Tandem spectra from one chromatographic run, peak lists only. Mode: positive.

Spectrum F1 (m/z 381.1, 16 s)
mz <- c(218.9, 260.9, 279.0, 291.0, 300.0, 309.0, 320.0, 320.9, 322.0, 336.0, 337.0, 338.0, 344.9, 350.0, 351.0, 352.9, 361.9, 363.0, 364.0, 371.2, 372.3, 373.2)
intensity <- c(158, 223, 127, 191, 313, 126, 360, 896, 197, 184, 243, 258, 128, 127, 302, 165, 407, 1000, 412, 221, 232, 141)

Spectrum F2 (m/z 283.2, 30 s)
mz <- c(94.9, 135.0, 180.9, 192.9, 211.0, 223.0, 238.0, 239.0, 239.9, 252.9, 254.0, 255.1, 256.0, 264.0, 264.9, 265.9, 267.0, 267.9, 268.8, 273.3, 274.1, 282.9)
intensity <- c(66, 45, 59, 54, 45, 107, 54, 59, 84, 83, 85, 80, 43, 140, 1000, 386, 319, 48, 54, 61, 97, 54)

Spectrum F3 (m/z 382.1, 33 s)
mz <- c(219.0, 261.0, 278.9, 291.0, 300.0, 301.1, 308.7, 320.8, 322.0, 322.8, 336.0, 337.0, 338.1, 339.0, 351.2, 352.1, 353.1, 363.0, 364.0, 365.1, 372.1, 373.1)
intensity <- c(145, 136, 212, 226, 240, 113, 119, 1000, 391, 145, 128, 322, 213, 242, 438, 274, 348, 990, 756, 507, 115, 216)

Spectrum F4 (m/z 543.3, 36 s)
mz <- c(321.0, 338.9, 363.0, 380.9, 382.0, 422.9, 453.1, 462.0, 481.9, 483.0, 484.0, 498.0, 499.0, 500.0, 507.0, 511.9, 513.1, 514.0, 523.9, 525.0, 526.1, 533.0)
intensity <- c(216, 185, 405, 889, 141, 134, 265, 322, 229, 491, 290, 255, 237, 184, 143, 169, 250, 205, 485, 1000, 324, 181)

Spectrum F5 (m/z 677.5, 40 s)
mz <- c(335.3, 359.3, 377.2, 378.3, 395.3, 396.4, 515.2, 556.9, 587.0, 596.2, 615.8, 616.8, 631.7, 633.1, 639.9, 640.9, 641.9, 646.4, 647.8, 658.2, 659.3, 660.3)
intensity <- c(29, 109, 1000, 208, 382, 65, 53, 33, 48, 83, 35, 67, 32, 38, 38, 57, 52, 30, 32, 109, 819, 314)

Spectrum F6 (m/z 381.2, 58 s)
mz <- c(218.9, 260.9, 279.0, 290.9, 292.1, 300.0, 300.9, 303.2, 320.0, 320.9, 321.9, 335.8, 337.1, 338.0, 344.8, 350.0, 350.8, 352.0, 352.6, 361.9, 363.0, 364.0)
intensity <- c(126, 141, 175, 261, 105, 156, 199, 121, 112, 789, 203, 204, 185, 155, 137, 128, 193, 152, 119, 408, 1000, 327)

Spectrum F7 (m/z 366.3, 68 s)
mz <- c(185.0, 202.9, 203.9, 305.0, 306.0, 335.0, 347.0, 348.1)
intensity <- c(56, 1000, 70, 257, 31, 21, 213, 45)

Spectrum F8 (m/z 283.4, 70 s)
mz <- c(94.9, 96.9, 135.0, 162.9, 181.0, 193.0, 222.9, 224.9, 239.0, 240.0, 247.0, 252.9, 254.1, 255.0, 256.0, 264.0, 264.9, 266.0, 266.9, 268.1, 274.0, 274.8)
intensity <- c(59, 47, 38, 35, 67, 39, 115, 41, 73, 40, 36, 75, 46, 71, 38, 56, 1000, 324, 346, 91, 68, 50)

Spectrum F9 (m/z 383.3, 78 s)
mz <- c(301.2, 302.0, 308.4, 322.0, 323.0, 323.8, 337.1, 338.0, 339.1, 339.9, 352.1, 353.2, 354.1, 356.0, 364.2, 365.2, 366.2, 374.1)
intensity <- c(39, 28, 76, 26, 92, 46, 79, 25, 30, 91, 145, 94, 131, 31, 244, 1000, 293, 58)

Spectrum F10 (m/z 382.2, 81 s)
mz <- c(262.0, 264.0, 278.9, 280.9, 300.0, 301.0, 311.2, 319.9, 321.0, 322.1, 336.1, 337.0, 339.0, 350.8, 351.8, 353.0, 363.1, 364.0, 365.1, 366.1, 372.0, 373.0)
intensity <- c(81, 85, 89, 75, 193, 165, 157, 78, 774, 221, 126, 149, 215, 143, 379, 214, 1000, 895, 749, 76, 227, 161)

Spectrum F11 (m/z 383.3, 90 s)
mz <- c(219.0, 230.1, 250.1, 252.0, 254.2, 256.9, 267.1, 268.0, 292.9, 308.3, 309.3, 324.0, 338.2, 339.3, 340.1, 347.1, 353.2, 354.2, 364.0, 365.2, 366.1, 367.2)
intensity <- c(37, 34, 79, 58, 75, 42, 74, 100, 39, 237, 50, 40, 115, 51, 41, 66, 41, 50, 317, 1000, 245, 86)

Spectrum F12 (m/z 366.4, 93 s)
mz <- c(184.9, 202.9, 203.9, 305.0, 306.0, 347.0, 348.1)
intensity <- c(55, 1000, 70, 258, 32, 267, 47)

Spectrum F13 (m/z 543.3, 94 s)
mz <- c(338.9, 347.1, 363.0, 381.1, 382.1, 423.0, 438.9, 440.9, 453.2, 454.9, 456.8, 481.0, 482.0, 483.0, 484.1, 498.3, 499.1, 500.1, 507.1, 524.1, 525.1, 526.1)
intensity <- c(55, 62, 406, 1000, 97, 74, 114, 47, 91, 83, 54, 152, 46, 262, 81, 51, 109, 58, 54, 228, 706, 180)

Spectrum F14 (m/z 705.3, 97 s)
mz <- c(363.1, 381.1, 475.3, 525.1, 526.2, 543.1, 544.2, 562.8, 563.4, 564.5, 645.1, 646.2, 685.5, 686.2, 687.2, 688.3)
intensity <- c(46, 48, 22, 115, 24, 298, 59, 28, 1000, 324, 156, 43, 27, 51, 182, 55)

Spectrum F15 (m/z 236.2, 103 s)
mz <- c(132.8, 146.0, 146.9, 148.8, 149.9, 174.9, 176.8, 190.0, 190.8, 191.9, 192.9, 194.0, 207.1, 209.1, 217.1, 218.0, 218.9, 220.0)
intensity <- c(1000, 30, 53, 603, 35, 76, 271, 22, 148, 331, 233, 22, 34, 30, 120, 104, 369, 114)

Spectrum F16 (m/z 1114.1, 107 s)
mz <- c(941.5, 942.3, 953.3, 1013.3, 1015.3, 1016.1, 1016.8, 1034.1, 1039.6, 1052.5, 1053.3, 1055.3, 1067.4, 1070.3, 1071.6, 1077.2, 1084.6, 1085.3, 1094.4, 1095.3, 1096.5, 1099.0)
intensity <- c(234, 110, 386, 222, 200, 123, 242, 161, 185, 135, 386, 749, 118, 127, 114, 166, 123, 194, 331, 1000, 964, 124)

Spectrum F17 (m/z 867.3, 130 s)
mz <- c(525.1, 543.2, 585.2, 687.1, 688.2, 695.1, 695.7, 704.0, 705.1, 706.2, 769.4, 770.1, 770.8, 776.3, 805.9, 807.1, 808.2, 836.2, 847.3, 848.1, 849.2, 850.3)
intensity <- c(124, 244, 215, 272, 61, 139, 65, 67, 1000, 220, 101, 110, 82, 70, 115, 713, 184, 84, 60, 235, 333, 98)

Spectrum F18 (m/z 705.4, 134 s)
mz <- c(363.0, 423.1, 525.0, 533.2, 533.9, 543.0, 544.1, 563.5, 564.4, 608.1, 608.9, 614.9, 616.0, 623.0, 644.0, 645.1, 646.1, 660.0, 661.1, 686.1, 687.2, 688.3)
intensity <- c(109, 109, 362, 96, 128, 1000, 192, 359, 279, 114, 110, 110, 103, 122, 110, 560, 182, 117, 101, 304, 450, 167)

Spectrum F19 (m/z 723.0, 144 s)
mz <- c(381.1, 441.0, 550.6, 560.2, 561.0, 581.4, 624.9, 625.6, 632.2, 633.1, 640.7, 642.0, 661.6, 662.2, 663.0, 679.2, 691.4, 692.0, 692.6, 703.5, 704.3, 705.2)
intensity <- c(452, 1000, 300, 285, 504, 338, 269, 388, 321, 425, 311, 349, 303, 373, 474, 266, 374, 331, 323, 450, 916, 923)

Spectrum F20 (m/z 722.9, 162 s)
mz <- c(381.1, 441.0, 543.0, 550.5, 551.2, 560.0, 561.0, 602.0, 603.0, 626.0, 632.0, 632.7, 641.1, 661.9, 663.0, 676.0, 677.1, 691.9, 693.0, 703.4, 704.2, 705.2)
intensity <- c(479, 979, 241, 295, 477, 384, 533, 246, 267, 584, 320, 273, 384, 764, 483, 240, 323, 558, 249, 650, 1000, 742)

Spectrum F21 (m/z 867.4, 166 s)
mz <- c(525.1, 543.1, 585.1, 687.1, 688.1, 694.9, 695.6, 696.4, 705.1, 706.2, 770.1, 777.0, 785.9, 806.1, 807.1, 808.2, 821.9, 837.3, 847.7, 848.4, 849.2, 850.3)
intensity <- c(145, 255, 444, 298, 78, 136, 127, 100, 1000, 254, 200, 110, 115, 150, 605, 169, 110, 107, 151, 90, 299, 91)

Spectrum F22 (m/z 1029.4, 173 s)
mz <- c(543.2, 585.1, 687.1, 705.1, 706.2, 747.1, 849.1, 850.2, 857.0, 867.2, 868.2, 909.2, 931.7, 932.2, 933.0, 968.6, 969.2, 970.3, 998.4, 1010.2, 1011.2, 1012.3)
intensity <- c(55, 34, 92, 321, 62, 238, 277, 59, 74, 1000, 287, 34, 34, 78, 71, 36, 665, 182, 38, 60, 195, 45)

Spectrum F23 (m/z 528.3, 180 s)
mz <- c(184.9, 305.0, 347.1, 348.0, 349.1, 365.1, 366.1, 367.1, 407.0, 437.1, 467.1, 468.1, 469.1, 497.1, 509.1, 510.1, 511.1)
intensity <- c(26, 34, 1000, 142, 26, 941, 145, 29, 31, 66, 670, 142, 31, 32, 561, 153, 41)

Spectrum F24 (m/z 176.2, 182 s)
mz <- c(59.8, 115.8, 128.9, 129.9, 148.8, 156.9, 158.0, 158.9, 159.8)
intensity <- c(55, 41, 21, 44, 67, 228, 157, 1000, 20)

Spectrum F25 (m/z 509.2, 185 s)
mz <- c(165.9, 244.9, 304.9, 329.0, 346.1, 347.0, 348.0, 389.0, 407.0, 418.1, 419.0, 427.0, 428.0, 449.0, 461.1, 464.2, 475.1, 478.0, 479.0, 490.1, 491.1, 492.1)
intensity <- c(29, 30, 52, 191, 40, 1000, 136, 58, 47, 40, 37, 125, 51, 71, 29, 27, 123, 31, 62, 48, 186, 56)

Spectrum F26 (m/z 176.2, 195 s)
mz <- c(59.8, 115.9, 129.9, 148.9, 156.9, 157.9, 158.9, 159.8)
intensity <- c(49, 36, 43, 66, 218, 147, 1000, 21)

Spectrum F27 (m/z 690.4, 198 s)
mz <- c(347.0, 348.0, 365.1, 366.1, 466.9, 509.1, 510.1, 511.1, 527.1, 528.1, 529.1, 569.1, 599.1, 629.1, 630.1, 631.1, 659.0, 671.1, 672.2, 673.3)
intensity <- c(218, 31, 260, 38, 22, 731, 150, 37, 1000, 224, 50, 24, 37, 668, 151, 49, 27, 219, 63, 24)

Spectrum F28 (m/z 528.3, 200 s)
mz <- c(184.9, 305.0, 347.1, 348.0, 349.1, 365.1, 366.1, 367.2, 407.0, 437.1, 467.1, 468.1, 469.1, 497.1, 509.1, 510.1, 511.1)
intensity <- c(23, 35, 1000, 141, 26, 995, 139, 34, 35, 67, 709, 146, 34, 39, 572, 156, 39)

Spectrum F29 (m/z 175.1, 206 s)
mz <- c(59.8, 111.9, 114.0, 115.9, 116.8, 128.9, 129.9, 146.9, 155.9, 156.9, 157.9, 158.9, 164.9, 165.7)
intensity <- c(177, 21, 32, 135, 26, 102, 151, 35, 32, 1000, 367, 234, 37, 28)

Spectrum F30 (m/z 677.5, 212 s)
mz <- c(335.1, 344.0, 353.1, 359.3, 377.3, 378.2, 395.2, 425.2, 434.1, 506.3, 507.2, 515.1, 515.9, 587.1, 588.0, 596.2, 596.8, 597.3, 647.3, 658.2, 659.3, 660.3)
intensity <- c(226, 136, 123, 120, 934, 211, 382, 290, 325, 487, 182, 856, 270, 381, 227, 978, 319, 111, 186, 148, 1000, 330)

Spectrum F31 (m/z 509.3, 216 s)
mz <- c(245.0, 286.9, 304.9, 329.0, 346.1, 347.1, 348.0, 364.1, 389.1, 407.0, 418.9, 427.1, 428.1, 449.0, 461.0, 475.1, 476.1, 478.3, 479.3, 490.1, 491.0, 492.0)
intensity <- c(32, 32, 53, 187, 43, 1000, 137, 26, 51, 52, 42, 135, 60, 71, 30, 137, 31, 34, 57, 55, 204, 76)

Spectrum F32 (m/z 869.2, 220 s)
mz <- c(527.1, 543.2, 585.1, 586.2, 687.2, 688.2, 696.7, 697.2, 705.1, 706.2, 707.1, 772.0, 779.0, 787.2, 807.2, 808.2, 809.2, 837.8, 838.9, 849.2, 850.2, 851.2)
intensity <- c(312, 265, 466, 154, 317, 131, 175, 160, 1000, 447, 236, 150, 135, 172, 900, 575, 294, 215, 170, 355, 332, 333)

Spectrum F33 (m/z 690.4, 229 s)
mz <- c(347.1, 348.1, 365.1, 366.1, 407.1, 467.0, 509.1, 510.1, 511.1, 527.1, 528.1, 529.1, 569.1, 599.2, 629.2, 630.2, 631.1, 671.1, 672.2, 673.2)
intensity <- c(203, 25, 257, 32, 20, 31, 718, 153, 34, 1000, 210, 53, 24, 35, 648, 160, 50, 203, 69, 29)

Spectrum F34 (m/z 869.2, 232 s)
mz <- c(525.2, 527.1, 543.1, 585.1, 586.1, 687.1, 688.1, 696.4, 697.3, 705.1, 706.1, 707.1, 771.2, 786.9, 807.2, 808.2, 809.1, 837.8, 838.6, 849.3, 850.3, 851.2)
intensity <- c(126, 266, 322, 425, 118, 369, 115, 133, 222, 1000, 392, 231, 102, 135, 946, 481, 212, 107, 117, 302, 272, 204)

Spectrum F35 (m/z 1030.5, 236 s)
mz <- c(543.2, 687.2, 705.1, 706.2, 747.1, 748.2, 849.1, 850.2, 858.5, 867.1, 868.1, 869.3, 932.7, 939.0, 948.1, 969.2, 970.2, 971.3, 999.3, 1011.1, 1012.1, 1013.3)
intensity <- c(48, 96, 348, 66, 259, 60, 276, 86, 35, 1000, 317, 132, 34, 46, 36, 680, 297, 85, 34, 165, 110, 37)

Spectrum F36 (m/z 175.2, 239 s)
mz <- c(59.8, 113.9, 114.9, 115.8, 116.9, 128.8, 129.9, 130.9, 132.9, 146.0, 146.9, 148.0, 155.9, 156.9, 157.9, 158.9, 164.9)
intensity <- c(184, 32, 29, 143, 33, 93, 158, 24, 22, 20, 40, 25, 28, 1000, 401, 698, 33)

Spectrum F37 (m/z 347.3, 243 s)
mz <- c(184.9, 203.0, 226.9, 245.0, 256.0, 256.9, 265.0, 265.9, 266.6, 267.1, 275.0, 286.9, 302.1, 303.1, 316.9, 323.1, 328.0, 329.0, 330.1, 337.1, 337.6, 338.3)
intensity <- c(1000, 99, 205, 129, 73, 163, 358, 425, 70, 74, 184, 270, 119, 113, 289, 99, 305, 640, 257, 104, 80, 118)

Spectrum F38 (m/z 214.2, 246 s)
mz <- c(69.9, 116.0, 151.9, 154.0, 155.0, 157.0, 168.0, 169.0, 170.0, 170.9, 172.0, 173.0, 184.0, 184.9, 186.0, 186.9, 194.9, 195.9, 196.9, 197.9, 204.8, 205.8)
intensity <- c(117, 186, 86, 140, 123, 83, 121, 111, 102, 440, 74, 102, 72, 174, 166, 178, 438, 633, 1000, 243, 137, 69)

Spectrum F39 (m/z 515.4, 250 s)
mz <- c(263.0, 272.0, 344.1, 344.9, 353.1, 353.7, 425.1, 425.9, 434.1, 434.8, 454.0, 455.0, 456.1, 470.1, 471.0, 485.0, 485.8, 496.1, 497.1, 498.0, 506.1, 507.0)
intensity <- c(47, 40, 187, 87, 475, 83, 374, 121, 1000, 368, 37, 64, 29, 30, 30, 104, 56, 85, 108, 71, 155, 28)

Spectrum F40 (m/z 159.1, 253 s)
mz <- c(69.8, 96.9, 98.8, 99.9, 111.9, 112.8, 113.8, 114.9, 115.9, 116.8, 117.9, 129.9, 130.8, 132.0, 139.9, 140.8, 141.8)
intensity <- c(207, 40, 505, 55, 47, 1000, 117, 951, 63, 148, 21, 46, 97, 74, 45, 336, 83)

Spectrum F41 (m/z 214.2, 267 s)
mz <- c(69.9, 83.9, 116.0, 151.9, 154.0, 154.9, 157.0, 168.0, 169.0, 170.0, 170.9, 172.0, 172.9, 184.0, 184.9, 185.9, 186.9, 194.9, 195.9, 196.9, 197.9, 204.8)
intensity <- c(151, 69, 217, 102, 128, 129, 97, 101, 115, 91, 530, 81, 113, 64, 275, 161, 199, 607, 662, 1000, 248, 107)

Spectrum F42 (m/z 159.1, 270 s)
mz <- c(69.8, 96.9, 98.7, 99.9, 111.9, 112.9, 113.9, 114.9, 115.8, 116.8, 117.9, 129.9, 130.8, 131.9, 139.8, 140.8, 141.9)
intensity <- c(202, 29, 458, 45, 44, 1000, 110, 911, 60, 140, 22, 41, 90, 66, 42, 300, 70)

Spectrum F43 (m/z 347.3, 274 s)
mz <- c(184.9, 203.0, 226.9, 244.9, 257.0, 265.0, 265.9, 267.0, 275.0, 287.0, 289.0, 302.1, 303.1, 305.0, 317.0, 318.0, 319.1, 328.0, 329.0, 330.1, 337.2, 338.0)
intensity <- c(1000, 92, 227, 113, 157, 312, 363, 91, 125, 214, 83, 94, 106, 82, 333, 82, 83, 337, 638, 224, 146, 191)

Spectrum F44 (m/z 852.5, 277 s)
mz <- c(347.1, 365.1, 509.1, 510.2, 527.1, 528.2, 569.1, 671.2, 672.2, 673.2, 689.2, 690.2, 691.2, 761.2, 791.2, 792.2, 793.2, 833.2, 834.2)
intensity <- c(57, 38, 303, 63, 480, 90, 32, 454, 124, 32, 1000, 296, 69, 31, 425, 131, 34, 125, 55)

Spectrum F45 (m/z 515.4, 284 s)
mz <- c(263.1, 272.0, 344.1, 344.9, 353.1, 353.6, 354.2, 425.1, 425.8, 434.2, 434.9, 454.0, 455.0, 469.9, 471.2, 484.1, 485.0, 485.9, 496.1, 497.1, 498.1, 506.1)
intensity <- c(28, 39, 180, 64, 457, 78, 31, 296, 146, 1000, 232, 34, 59, 31, 30, 32, 93, 65, 82, 114, 59, 134)

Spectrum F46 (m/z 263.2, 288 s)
mz <- c(173.0, 181.9, 182.5, 190.8, 202.9, 204.8, 212.1, 218.0, 218.9, 223.9, 227.0, 232.8, 233.9, 235.0, 238.9, 244.0, 245.0, 246.0, 247.1, 248.0, 253.9, 254.6)
intensity <- c(68, 1000, 107, 202, 105, 213, 41, 50, 60, 69, 109, 120, 60, 65, 63, 199, 498, 101, 47, 59, 829, 165)

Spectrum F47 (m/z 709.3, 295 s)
mz <- c(365.0, 366.1, 367.1, 375.3, 411.3, 537.9, 546.0, 547.1, 567.4, 611.0, 626.8, 628.1, 647.8, 648.9, 649.9, 671.3, 672.1, 678.4, 689.4, 690.3, 691.3, 692.1)
intensity <- c(1000, 920, 204, 48, 34, 33, 35, 34, 40, 33, 44, 30, 49, 48, 31, 76, 29, 40, 86, 88, 60, 30)

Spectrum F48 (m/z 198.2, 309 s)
mz <- c(95.0, 136.8, 137.9, 138.9, 140.8, 151.9, 152.9, 154.0, 154.9, 169.0, 169.9, 170.9, 178.9, 179.9, 180.9, 182.0)
intensity <- c(21, 33, 349, 29, 26, 28, 84, 1000, 246, 39, 24, 77, 51, 159, 750, 54)

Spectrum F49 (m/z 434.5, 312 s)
mz <- c(263.1, 272.0, 273.0, 338.9, 344.1, 344.8, 353.0, 353.8, 373.0, 375.0, 389.1, 390.1, 391.1, 399.0, 404.1, 405.0, 415.1, 416.1, 417.0, 424.3, 425.1, 425.9)
intensity <- c(52, 147, 45, 58, 470, 117, 1000, 241, 39, 38, 38, 38, 35, 89, 74, 62, 86, 136, 112, 34, 100, 45)

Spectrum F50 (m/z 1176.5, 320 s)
mz <- c(509.1, 527.2, 671.2, 672.3, 689.2, 690.2, 833.2, 834.2, 851.2, 852.2, 853.3, 893.2, 995.2, 996.2, 1013.2, 1014.2, 1015.2, 1115.2, 1116.2, 1117.3, 1157.1, 1158.3)
intensity <- c(83, 48, 205, 52, 278, 71, 283, 93, 557, 200, 53, 47, 348, 148, 1000, 458, 144, 532, 260, 75, 114, 63)

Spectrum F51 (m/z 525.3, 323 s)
mz <- c(182.1, 353.1, 354.0, 363.0, 385.0, 392.1, 405.0, 434.1, 434.9, 436.1, 443.2, 444.0, 445.0, 464.9, 465.9, 481.0, 495.1, 496.1, 506.0, 507.1, 508.1, 515.1)
intensity <- c(308, 1000, 526, 296, 363, 202, 214, 321, 259, 417, 554, 227, 433, 370, 346, 177, 199, 210, 311, 577, 274, 250)

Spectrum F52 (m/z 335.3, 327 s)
mz <- c(198.9, 203.0, 215.0, 245.1, 254.9, 261.0, 263.0, 275.0, 276.0, 290.0, 291.0, 292.2, 293.0, 304.0, 304.8, 306.0, 312.8, 316.1, 317.0, 318.0, 325.5, 327.0)
intensity <- c(59, 403, 156, 241, 364, 74, 68, 316, 90, 72, 114, 72, 54, 120, 186, 116, 73, 148, 1000, 322, 105, 106)

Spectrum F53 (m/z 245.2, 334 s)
mz <- c(142.9, 154.9, 160.9, 167.0, 179.0, 183.9, 184.8, 187.0, 196.9, 198.9, 200.9, 202.0, 202.8, 208.9, 214.8, 215.9, 217.0, 223.9, 226.0, 226.9, 227.9, 235.8)
intensity <- c(131, 104, 26, 44, 41, 43, 313, 42, 26, 29, 28, 25, 40, 52, 60, 36, 54, 44, 108, 1000, 74, 39)

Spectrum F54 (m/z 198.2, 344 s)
mz <- c(94.9, 136.9, 137.9, 138.9, 140.9, 152.0, 152.9, 154.0, 154.9, 169.0, 170.0, 170.8, 179.0, 179.9, 180.9, 181.9)
intensity <- c(21, 23, 334, 27, 27, 35, 88, 1000, 237, 27, 27, 91, 46, 163, 740, 55)

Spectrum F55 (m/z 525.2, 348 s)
mz <- c(182.0, 353.1, 354.0, 363.0, 385.0, 392.2, 405.0, 434.1, 435.1, 436.2, 443.2, 444.1, 445.0, 464.9, 466.0, 481.1, 494.1, 495.0, 496.1, 506.1, 507.0, 508.0)
intensity <- c(359, 1000, 467, 309, 359, 329, 221, 364, 394, 509, 604, 252, 461, 479, 478, 229, 324, 346, 300, 464, 698, 440)

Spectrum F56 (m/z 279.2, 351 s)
mz <- c(176.8, 184.9, 200.8, 202.8, 213.0, 218.8, 219.9, 220.9, 230.9, 235.0, 236.0, 236.8, 243.0, 248.6, 249.9, 250.9, 252.0, 258.0, 260.0, 260.9, 262.0, 269.8)
intensity <- c(499, 52, 446, 179, 101, 1000, 62, 102, 118, 90, 78, 192, 110, 113, 77, 97, 71, 78, 261, 678, 164, 117)

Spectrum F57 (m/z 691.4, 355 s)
mz <- c(347.1, 348.0, 365.1, 366.1, 377.2, 395.3, 509.1, 510.1, 511.1, 527.2, 528.1, 529.1, 530.2, 600.1, 629.1, 630.1, 631.2, 632.3, 659.9, 672.2, 673.3, 674.3)
intensity <- c(152, 123, 195, 175, 127, 59, 308, 763, 218, 405, 1000, 302, 48, 67, 110, 841, 261, 51, 77, 394, 216, 86)

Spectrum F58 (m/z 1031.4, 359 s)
mz <- c(527.3, 689.1, 705.2, 706.2, 707.2, 747.2, 748.2, 850.2, 851.3, 859.5, 867.2, 868.2, 869.3, 889.1, 934.1, 940.0, 970.2, 971.2, 985.1, 1000.2, 1012.0, 1012.9)
intensity <- c(157, 99, 128, 279, 149, 109, 224, 254, 110, 117, 223, 1000, 407, 117, 105, 99, 921, 529, 121, 110, 367, 245)

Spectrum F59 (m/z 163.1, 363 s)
mz <- c(59.9, 71.9, 83.8, 95.9, 96.9, 101.9, 106.9, 114.9, 115.9, 118.9, 119.9, 120.9, 125.9, 126.9, 130.9, 131.8, 133.9, 134.9, 135.9, 143.9, 144.8, 145.8)
intensity <- c(102, 64, 571, 83, 65, 70, 86, 68, 69, 89, 167, 299, 215, 80, 80, 188, 125, 267, 103, 989, 1000, 245)

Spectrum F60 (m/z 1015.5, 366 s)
mz <- c(509.2, 510.1, 527.2, 528.2, 671.2, 672.2, 673.3, 689.2, 690.2, 691.3, 732.1, 833.2, 834.2, 835.3, 851.3, 852.2, 853.2, 854.4, 954.2, 955.2, 996.1, 997.2)
intensity <- c(106, 99, 89, 88, 114, 243, 64, 224, 392, 106, 65, 81, 386, 107, 245, 1000, 344, 68, 527, 161, 147, 76)

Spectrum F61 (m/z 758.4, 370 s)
mz <- c(425.1, 434.1, 506.1, 515.2, 587.0, 595.0, 596.1, 596.8, 637.0, 667.1, 668.2, 668.9, 677.2, 677.8, 697.0, 698.0, 709.1, 713.2, 728.2, 739.1, 740.1, 741.1)
intensity <- c(199, 201, 298, 492, 474, 141, 941, 310, 175, 130, 505, 317, 1000, 378, 267, 199, 144, 169, 399, 406, 418, 173)

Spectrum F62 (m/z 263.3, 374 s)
mz <- c(173.0, 181.9, 182.5, 183.1, 190.8, 203.0, 204.9, 217.1, 218.9, 221.0, 224.0, 227.0, 232.9, 234.0, 235.0, 239.0, 244.0, 244.9, 246.0, 247.9, 254.0, 254.9)
intensity <- c(46, 1000, 135, 58, 178, 126, 268, 60, 79, 63, 129, 96, 93, 60, 68, 57, 157, 609, 197, 93, 892, 261)

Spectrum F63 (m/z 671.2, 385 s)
mz <- c(329.1, 347.1, 365.2, 379.2, 380.4, 397.3, 407.1, 507.9, 509.1, 510.1, 579.9, 581.0, 588.6, 589.2, 590.0, 609.9, 611.0, 641.4, 651.3, 652.2, 653.1, 654.1)
intensity <- c(62, 255, 57, 249, 84, 139, 83, 164, 1000, 192, 104, 68, 135, 115, 80, 120, 96, 78, 323, 174, 185, 109)

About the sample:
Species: Amycolatopsis
Instrument: LTQ FT
Run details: method: flow-probe liquid microjunction sampling, LTQ FT, MS1; material: microbial culture
Title: 40 Microbial Strains Worldwide Real-Time Metabolomics Using Flow-Probe Raw Thermo Files
MassIVE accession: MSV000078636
